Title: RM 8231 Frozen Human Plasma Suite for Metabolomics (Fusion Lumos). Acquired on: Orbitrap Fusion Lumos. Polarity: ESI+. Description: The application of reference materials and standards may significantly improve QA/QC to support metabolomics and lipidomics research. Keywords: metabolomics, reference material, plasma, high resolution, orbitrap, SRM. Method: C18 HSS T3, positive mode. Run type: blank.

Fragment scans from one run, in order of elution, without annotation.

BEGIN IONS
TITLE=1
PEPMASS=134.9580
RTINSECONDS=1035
56.9643 100
70.9798 86
88.9901 34
107.0003 11
84.9590 3
74.9747 3
121.0158 2
END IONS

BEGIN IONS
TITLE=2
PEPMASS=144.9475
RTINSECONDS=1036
84.9589 100
56.9643 45
130.9318 16
102.9694 12
70.9797 2
END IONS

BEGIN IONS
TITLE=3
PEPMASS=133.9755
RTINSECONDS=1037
106.0033 100
87.9928 71
69.9823 42
120.0189 25
101.9490 23
124.0138 17
105.0024 17
71.9512 13
86.9919 13
119.9594 11
68.9815 8
56.9643 7
102.0084 6
92.0240 6
119.0180 3
123.0129 3
106.0642 2
110.0344 2
78.0085 2
71.9979 2
END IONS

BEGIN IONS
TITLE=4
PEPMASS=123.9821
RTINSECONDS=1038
59.9297 100
59.9400 19
109.9662 16
96.0435 6
61.9378 4
112.0387 4
80.0488 4
83.0596 3
60.9300 3
81.0520 3
58.9322 3
107.9435 2
91.9027 2
79.0536 2
END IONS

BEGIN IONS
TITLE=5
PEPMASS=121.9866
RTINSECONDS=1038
57.9343 100
107.9707 18
59.9400 4
107.0721 3
89.9056 3
60.9571 3
79.0534 3
75.9447 2
END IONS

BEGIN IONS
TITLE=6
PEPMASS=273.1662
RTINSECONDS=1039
84.9588 100
273.1659 74
214.9005 11
102.9693 10
56.9643 5
232.9106 5
196.8900 2
END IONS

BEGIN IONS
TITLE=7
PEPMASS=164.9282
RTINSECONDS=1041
105.0023 100
119.0179 93
86.9919 88
68.9815 65
137.0284 22
56.9417 18
104.9624 17
123.0128 16
101.0075 15
132.9017 13
90.9469 11
91.0232 10
72.9364 9
104.9069 9
133.0335 6
122.9729 5
74.9521 5
73.0128 4
118.9416 4
109.0336 3
88.9675 3
58.9973 2
END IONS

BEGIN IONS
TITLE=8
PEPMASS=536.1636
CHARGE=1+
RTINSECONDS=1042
299.0604 100
167.0543 35
344.9753 19
149.0437 16
73.0461 14
281.0508 14
415.0338 12
239.0926 12
91.0565 11
359.0275 8
368.1447 7
350.1338 6
223.0621 6
57.0694 6
232.9267 5
349.1317 4
77.9036 4
509.3251 3
250.9389 3
158.8093 3
304.9790 3
343.3122 3
END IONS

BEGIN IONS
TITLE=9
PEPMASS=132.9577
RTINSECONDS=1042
105.0026 100
119.0182 50
123.0131 39
86.9921 39
68.9816 20
104.9071 7
101.0077 7
91.0234 5
109.0339 5
72.9365 3
59.9298 3
77.0078 3
58.9974 3
123.0495 2
56.9418 2
73.0129 2
70.0646 2
END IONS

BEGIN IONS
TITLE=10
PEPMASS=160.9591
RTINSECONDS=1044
115.0137 100
113.0180 26
127.0336 25
133.0241 19
129.0293 17
119.0180 14
105.0024 11
96.9368 10
86.9920 10
68.9815 8
132.9578 6
114.9474 6
137.0286 6
147.0127 5
68.9421 5
99.0024 5
105.0690 4
132.9276 3
101.0076 3
84.0799 3
119.0847 2
95.0076 2
END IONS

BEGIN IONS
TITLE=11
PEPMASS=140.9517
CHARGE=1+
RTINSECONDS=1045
113.0180 100
127.0336 47
99.0025 27
111.0224 14
97.0068 9
125.0380 5
78.9964 5
80.9921 3
60.9860 3
82.9463 2
END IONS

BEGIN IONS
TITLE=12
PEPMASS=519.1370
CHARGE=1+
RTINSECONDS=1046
299.0605 100
167.0543 38
344.9750 23
91.0566 23
73.0461 19
149.0437 18
281.0498 13
359.0278 12
232.9257 12
253.0174 11
239.0930 11
415.0368 10
235.0081 9
225.0424 7
283.0291 7
250.9361 7
364.0739 6
214.9173 6
418.8305 5
223.0623 5
239.0462 5
53.9058 4
END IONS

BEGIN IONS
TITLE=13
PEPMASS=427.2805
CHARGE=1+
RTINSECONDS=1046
427.2801 100
232.9271 21
250.9382 9
315.1555 8
214.9177 7
84.9591 6
130.0296 5
194.9715 4
370.2397 4
106.9081 4
END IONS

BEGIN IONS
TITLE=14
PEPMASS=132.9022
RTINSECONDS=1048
105.0024 100
86.9920 85
68.9816 55
119.0181 24
123.0129 14
104.9070 9
101.0076 7
91.0233 6
56.9418 4
132.9018 4
70.0645 3
59.9298 3
58.9973 3
72.9365 3
77.0077 2
73.0128 2
END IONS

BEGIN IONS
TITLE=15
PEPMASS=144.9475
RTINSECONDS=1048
84.9589 100
56.9643 44
130.9318 16
102.9694 12
86.9419 3
70.9797 3
100.9574 2
END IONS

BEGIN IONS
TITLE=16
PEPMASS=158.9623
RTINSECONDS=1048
130.9319 100
148.9423 27
84.9589 15
56.9643 10
112.9214 7
85.9624 4
131.0847 3
91.0534 3
55.9450 3
129.0690 2
END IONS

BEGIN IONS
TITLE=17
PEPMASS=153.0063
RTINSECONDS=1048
88.9518 100
125.0379 67
111.0223 48
60.9572 23
106.9625 19
56.9643 17
70.9798 11
93.0120 10
104.9473 9
97.0068 7
93.0207 6
58.9421 5
88.9902 5
78.9963 4
76.9525 4
57.9343 3
124.9728 2
79.0052 2
END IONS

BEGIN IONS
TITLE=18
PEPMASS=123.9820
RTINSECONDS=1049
59.9297 100
109.9661 17
59.9399 16
112.0384 5
96.0436 5
61.9378 4
60.9300 3
91.9023 2
83.0598 2
80.0487 2
60.9374 2
81.0521 2
59.9536 2
END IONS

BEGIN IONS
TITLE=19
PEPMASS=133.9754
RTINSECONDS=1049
106.0033 100
87.9928 74
69.9823 45
101.9490 35
120.0190 22
105.0024 18
71.9512 17
119.9595 16
124.0139 16
86.9919 14
56.9643 10
68.9815 9
92.0240 6
102.0084 5
123.0128 3
106.0643 3
119.0181 3
74.0229 2
78.0085 2
END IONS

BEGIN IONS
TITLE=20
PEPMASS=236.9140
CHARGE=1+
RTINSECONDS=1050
84.9589 100
223.0624 66
91.0566 26
73.0461 25
148.8979 21
208.9585 14
158.9271 11
222.8983 11
102.9694 10
194.9035 10
130.9321 10
107.0512 10
166.9087 9
176.9373 8
212.9139 8
176.8926 7
190.9505 7
56.9643 6
130.8874 5
57.0693 5
162.9568 4
69.0694 4
END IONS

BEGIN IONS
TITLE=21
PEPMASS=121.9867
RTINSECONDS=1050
57.9343 100
107.9706 16
59.9399 4
89.9056 3
79.0534 2
END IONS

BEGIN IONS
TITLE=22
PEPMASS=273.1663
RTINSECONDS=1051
84.9588 100
273.1660 63
214.9003 11
102.9693 10
232.9112 7
56.9642 4
244.9005 3
88.9519 3
END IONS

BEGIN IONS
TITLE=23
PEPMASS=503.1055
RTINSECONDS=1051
299.0601 100
167.0542 59
349.1312 33
344.9748 31
149.0438 31
367.1415 26
91.0564 26
73.0461 24
239.0933 16
415.0362 14
323.1516 13
219.1254 13
281.0505 11
359.0276 10
283.0287 8
201.1144 7
232.9266 7
240.9998 5
214.9152 4
237.1343 4
221.0815 4
305.1402 4
END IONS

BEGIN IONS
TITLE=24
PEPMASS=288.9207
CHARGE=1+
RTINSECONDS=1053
90.9758 100
84.9590 38
216.9340 19
56.9644 13
260.9251 10
86.9918 10
102.9696 9
198.9238 6
214.9166 6
END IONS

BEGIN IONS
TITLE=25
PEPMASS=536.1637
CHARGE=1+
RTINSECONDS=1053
299.0601 100
167.0541 30
344.9746 17
149.0437 17
415.0350 16
73.0460 15
91.0563 14
359.0262 11
281.0500 10
239.0928 8
223.0620 4
232.9266 4
283.0266 3
80.9468 3
350.1340 3
225.0405 3
356.8011 3
221.0845 3
422.7275 3
106.8732 3
159.0020 3
181.9519 3
END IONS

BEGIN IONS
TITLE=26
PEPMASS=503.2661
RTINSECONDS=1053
299.0602 100
167.0541 63
91.0565 30
149.0437 28
344.9749 28
73.0460 25
239.0936 17
349.1307 16
359.0279 14
415.0342 12
300.0608 12
281.0496 11
367.1407 9
219.1249 8
283.0289 7
80.9471 6
323.1518 6
232.9272 6
416.0391 5
345.9756 4
168.0537 4
163.0599 3
END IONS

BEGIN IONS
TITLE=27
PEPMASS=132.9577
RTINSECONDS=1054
105.0024 100
86.9920 82
68.9815 51
119.0180 24
123.0129 15
104.9070 11
101.0075 7
91.0232 6
56.9417 5
70.0645 5
59.9297 4
72.9365 3
58.9973 3
77.0077 2
118.9665 2
73.0128 2
END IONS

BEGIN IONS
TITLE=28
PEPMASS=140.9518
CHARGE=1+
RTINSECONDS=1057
113.0179 100
127.0335 40
99.0024 28
111.0223 14
97.0067 8
76.9272 6
125.0378 5
78.9962 5
80.9920 4
60.9859 3
82.9462 3
END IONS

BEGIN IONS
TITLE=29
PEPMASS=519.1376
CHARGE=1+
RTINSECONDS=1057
299.0602 100
167.0542 41
344.9746 24
73.0460 23
91.0564 22
149.0438 21
415.0357 13
281.0504 11
80.9470 11
283.0289 10
359.0282 9
239.0933 8
225.0412 7
181.0699 5
232.9267 3
281.8176 3
350.1615 2
180.0104 2
54.9739 2
END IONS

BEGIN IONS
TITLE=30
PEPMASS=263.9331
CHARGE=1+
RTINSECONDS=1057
84.9589 100
102.9693 13
205.9346 7
235.9629 7
187.9242 6
176.9368 6
249.9171 6
158.9268 6
217.9507 5
56.9643 5
130.9320 4
67.0538 3
190.9873 3
81.0690 2
113.9290 2
177.9394 2
END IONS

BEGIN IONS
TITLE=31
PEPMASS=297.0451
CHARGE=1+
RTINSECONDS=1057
297.0447 100
283.0291 87
84.9588 44
285.0445 36
266.9983 14
176.8993 8
194.9097 7
102.9694 6
285.0116 5
265.0178 5
212.9195 5
206.9092 5
267.0319 5
269.0149 5
91.0571 4
81.0693 4
56.9643 4
95.0846 4
69.0695 3
224.9198 3
57.0694 3
132.9102 3
END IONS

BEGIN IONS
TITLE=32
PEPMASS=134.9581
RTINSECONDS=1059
56.9643 100
70.9797 83
88.9901 37
84.9590 24
107.0002 15
74.9747 3
102.9693 3
121.0157 2
58.9421 2
END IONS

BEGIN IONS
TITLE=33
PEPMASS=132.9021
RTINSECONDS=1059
105.0024 100
86.9920 82
68.9816 51
119.0181 23
123.0130 16
56.9418 14
104.9070 9
72.9365 8
70.0645 6
101.0076 6
91.0233 6
132.9019 4
90.9469 4
59.9297 4
105.0691 3
104.9625 3
58.9974 3
77.0077 3
109.0338 2
END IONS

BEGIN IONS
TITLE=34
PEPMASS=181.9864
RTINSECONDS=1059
84.9590 100
85.9624 36
55.9340 33
90.9469 32
102.9695 13
56.9644 12
121.9926 12
153.9072 11
150.0258 10
72.9365 10
105.9704 8
108.9573 8
140.0030 8
104.9626 8
105.9621 7
136.0081 7
154.0188 7
164.0414 7
102.9469 6
103.9820 5
103.9731 4
122.9729 4
END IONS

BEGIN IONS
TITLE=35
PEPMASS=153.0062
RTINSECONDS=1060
88.9518 100
56.9643 80
125.0379 73
70.9798 57
111.0223 57
106.9625 26
60.9571 26
88.9902 25
104.9472 18
97.0068 12
93.0120 12
58.9421 10
76.9525 6
78.9963 6
107.0005 5
84.9589 4
121.0275 4
57.9343 4
93.0207 3
79.0535 3
124.9731 3
83.0484 3
END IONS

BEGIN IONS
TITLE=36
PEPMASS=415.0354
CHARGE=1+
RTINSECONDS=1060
344.9750 100
91.0565 90
73.0461 68
415.0344 24
80.9470 8
326.9653 7
313.2036 7
107.9658 4
105.0722 4
405.1595 4
82.9445 4
75.0252 3
91.8600 2
112.1233 2
61.0097 2
END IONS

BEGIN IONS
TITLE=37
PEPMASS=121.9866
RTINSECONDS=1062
57.9343 100
107.9707 16
59.9400 6
56.9643 5
89.9055 3
121.9863 3
94.0644 3
END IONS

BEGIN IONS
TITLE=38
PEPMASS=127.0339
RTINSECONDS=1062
62.9285 100
113.0179 32
127.0338 21
97.0067 17
99.0024 16
111.0223 15
112.9649 11
125.0379 7
85.0501 4
81.0691 3
END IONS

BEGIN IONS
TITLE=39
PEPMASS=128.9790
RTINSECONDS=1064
64.9266 100
114.9630 12
115.0136 11
113.0180 5
68.9420 3
55.9339 3
99.0025 2
55.0539 2
END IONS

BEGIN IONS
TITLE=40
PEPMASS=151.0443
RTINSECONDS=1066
104.9625 100
56.9418 70
90.9469 39
72.9365 33
122.9730 31
102.9469 24
86.9522 14
88.9677 12
74.9521 12
108.9574 7
118.9781 6
120.9574 5
136.9887 5
55.9340 5
105.0025 4
86.9920 4
84.9590 3
86.9633 3
91.0232 3
68.9816 2
119.0180 2
106.9781 2
END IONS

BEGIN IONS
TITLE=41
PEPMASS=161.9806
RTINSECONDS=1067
53.9386 100
89.9594 38
117.9541 25
88.9515 21
117.9787 17
71.9491 13
56.9643 10
116.9709 9
97.9371 9
101.9595 9
67.9455 9
133.9766 8
134.0594 8
84.9589 8
54.9466 7
72.9569 7
116.9470 6
70.9411 6
115.9475 6
106.0725 5
120.0186 5
70.9797 5
END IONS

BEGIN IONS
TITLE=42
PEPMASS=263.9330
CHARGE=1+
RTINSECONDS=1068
84.9589 100
205.9346 29
102.9695 13
235.9625 10
177.9393 9
219.9494 7
187.9243 7
56.9645 7
81.0693 6
176.9372 5
95.0849 5
130.9315 4
55.9340 4
194.9444 4
236.9522 4
120.9795 4
222.9391 4
67.0537 4
57.0696 3
190.9888 3
253.9841 3
79.9026 3
END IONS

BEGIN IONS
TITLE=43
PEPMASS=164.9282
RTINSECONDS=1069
56.9418 100
104.9625 89
105.0024 70
119.0180 62
90.9469 61
86.9920 58
72.9365 50
68.9816 44
122.9730 29
74.9521 24
118.9418 18
88.9677 15
137.0286 15
136.9523 14
102.9469 11
123.0129 11
132.9018 11
101.0076 10
86.9521 8
55.9340 8
108.9574 8
104.9070 7
END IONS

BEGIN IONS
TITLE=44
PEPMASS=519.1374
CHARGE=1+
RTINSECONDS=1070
300.0609 100
299.0603 85
167.0543 68
91.0566 39
73.0462 30
149.0438 27
345.9758 25
107.9659 19
168.0547 18
344.9731 17
239.0937 14
281.0490 12
240.0940 11
416.0370 11
282.0507 9
360.0262 9
150.0438 8
283.0308 7
462.4792 6
257.9197 5
END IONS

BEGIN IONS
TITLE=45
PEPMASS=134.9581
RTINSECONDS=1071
84.9590 100
56.9643 76
70.9797 42
88.9900 23
107.0001 14
102.9693 12
70.9412 3
121.0156 2
79.0535 2
120.9796 2
58.9421 2
END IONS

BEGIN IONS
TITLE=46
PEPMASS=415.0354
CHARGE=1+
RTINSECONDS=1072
344.9744 100
91.0564 90
73.0460 69
415.0349 25
326.9652 8
313.2035 5
344.9251 4
61.0098 4
345.0233 4
105.0720 3
62.9893 2
399.0030 2
END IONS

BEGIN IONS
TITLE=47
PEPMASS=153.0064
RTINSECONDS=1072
56.9643 100
88.9518 73
70.9798 60
84.9589 44
88.9901 28
111.0223 17
60.9572 16
106.9624 16
125.0380 11
107.0004 10
104.9472 9
97.0068 6
102.9695 6
58.9421 5
76.9525 4
56.9417 3
104.9624 3
121.0157 3
78.9963 3
55.0538 3
79.0535 3
121.0275 3
END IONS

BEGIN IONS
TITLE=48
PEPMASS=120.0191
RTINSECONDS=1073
55.9339 100
72.9365 28
90.9469 18
56.9418 8
104.9625 7
57.9422 5
106.0033 4
108.9574 3
102.9470 2
73.9369 2
105.9633 2
END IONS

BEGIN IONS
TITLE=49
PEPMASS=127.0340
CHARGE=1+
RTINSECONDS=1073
62.9285 100
113.0180 40
116.9652 27
97.0068 22
99.0024 21
127.0341 18
111.0223 15
112.9649 11
80.9443 6
125.0379 5
81.0691 3
53.0381 3
81.0327 3
85.0503 2
END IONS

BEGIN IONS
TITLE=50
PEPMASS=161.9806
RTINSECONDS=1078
53.9386 100
89.9594 39
117.9541 20
88.9516 19
71.9490 14
127.0171 13
116.9465 8
70.9411 8
54.9464 7
84.9591 7
101.9593 7
116.9717 7
100.9517 7
132.9776 6
106.0725 5
117.9787 5
106.0647 5
56.9644 4
111.8915 4
133.9776 4
134.0580 4
85.9136 4
END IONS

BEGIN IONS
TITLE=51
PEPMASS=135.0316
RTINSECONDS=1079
84.9589 100
56.9643 44
102.9693 12
70.9796 10
88.9898 7
107.0000 6
120.9797 2
END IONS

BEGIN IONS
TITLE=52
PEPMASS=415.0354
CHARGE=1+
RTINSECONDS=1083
344.9746 100
91.0564 86
73.0460 64
415.0347 23
326.9651 8
61.0098 4
344.9263 4
399.0076 3
331.2131 3
313.2034 2
END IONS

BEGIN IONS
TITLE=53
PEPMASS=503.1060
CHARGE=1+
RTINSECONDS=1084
299.0602 100
167.0547 70
344.9746 35
149.0441 32
91.0569 29
73.0464 25
239.0936 14
359.0266 14
415.0345 12
281.0504 11
283.0295 6
221.0832 4
326.9651 3
END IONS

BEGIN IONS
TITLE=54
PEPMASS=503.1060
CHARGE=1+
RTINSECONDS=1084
167.0544 100
300.0613 90
299.0607 76
91.0566 47
149.0440 40
345.9758 36
73.0462 36
168.0554 32
416.0353 28
344.9751 21
150.0444 19
360.0281 19
240.0945 13
282.0511 12
239.0943 11
281.0495 10
283.0305 7
284.0288 7
359.0273 6
92.0558 6
243.1051 5
74.0454 5
END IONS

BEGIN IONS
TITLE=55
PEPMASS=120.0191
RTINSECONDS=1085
55.9339 100
72.9365 26
90.9469 18
106.0033 11
87.9928 8
104.9625 6
56.9418 6
57.9422 5
69.9824 4
103.0533 4
101.9491 4
65.0380 4
71.9513 3
56.9644 2
73.9369 2
108.9573 2
92.0569 2
102.9470 2
92.0488 2
END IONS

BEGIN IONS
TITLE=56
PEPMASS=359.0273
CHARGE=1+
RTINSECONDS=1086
359.0268 100
91.0565 81
73.0461 64
344.9753 44
342.9966 17
324.9855 13
341.0172 9
57.0693 3
326.9632 2
61.0097 2
93.0359 2
71.0852 2
93.0531 2
END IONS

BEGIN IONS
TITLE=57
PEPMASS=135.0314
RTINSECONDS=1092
84.9589 100
56.9643 37
102.9694 13
79.0535 3
107.0000 2
120.9799 2
END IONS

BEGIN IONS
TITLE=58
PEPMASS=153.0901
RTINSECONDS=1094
84.9589 100
56.9643 17
102.9693 13
88.9518 4
83.0484 4
79.0535 4
55.0538 4
58.9421 3
69.0693 2
67.0536 2
97.0639 2
93.0690 2
106.9997 2
120.9799 2
107.0845 2
END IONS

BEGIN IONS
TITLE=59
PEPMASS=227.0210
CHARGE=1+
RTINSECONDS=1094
227.0199 100
90.9760 68
57.0696 54
55.0539 47
69.0692 42
209.0113 41
84.9589 39
79.0537 39
188.9716 39
97.1005 34
216.9663 34
95.0849 33
67.0540 32
185.1508 29
END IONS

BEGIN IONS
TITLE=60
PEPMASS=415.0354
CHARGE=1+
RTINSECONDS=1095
344.9743 100
91.0563 97
73.0460 45
415.0345 24
326.9648 5
344.9253 3
313.2027 3
105.0723 2
75.0253 2
61.0097 2
345.8586 2
167.0530 2
END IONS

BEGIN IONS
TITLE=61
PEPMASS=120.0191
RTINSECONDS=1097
55.9339 100
106.0033 26
72.9365 17
87.9928 16
90.9469 12
101.9490 10
71.9512 9
69.9823 9
56.9643 6
65.0380 4
56.9418 4
92.0485 3
103.0533 3
120.0191 3
105.0022 2
57.9422 2
73.9446 2
86.9921 2
91.0540 2
END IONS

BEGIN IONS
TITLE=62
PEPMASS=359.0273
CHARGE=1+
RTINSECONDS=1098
359.0266 100
91.0564 79
73.0460 76
344.9745 26
342.9954 17
324.9850 14
341.0164 9
57.0695 3
71.0849 3
326.9680 2
115.1034 2
END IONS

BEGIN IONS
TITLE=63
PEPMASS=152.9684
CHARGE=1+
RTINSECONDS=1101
84.9589 100
56.9643 17
102.9694 12
83.0483 4
79.0534 3
88.9518 3
58.9421 3
55.0537 2
93.0690 2
END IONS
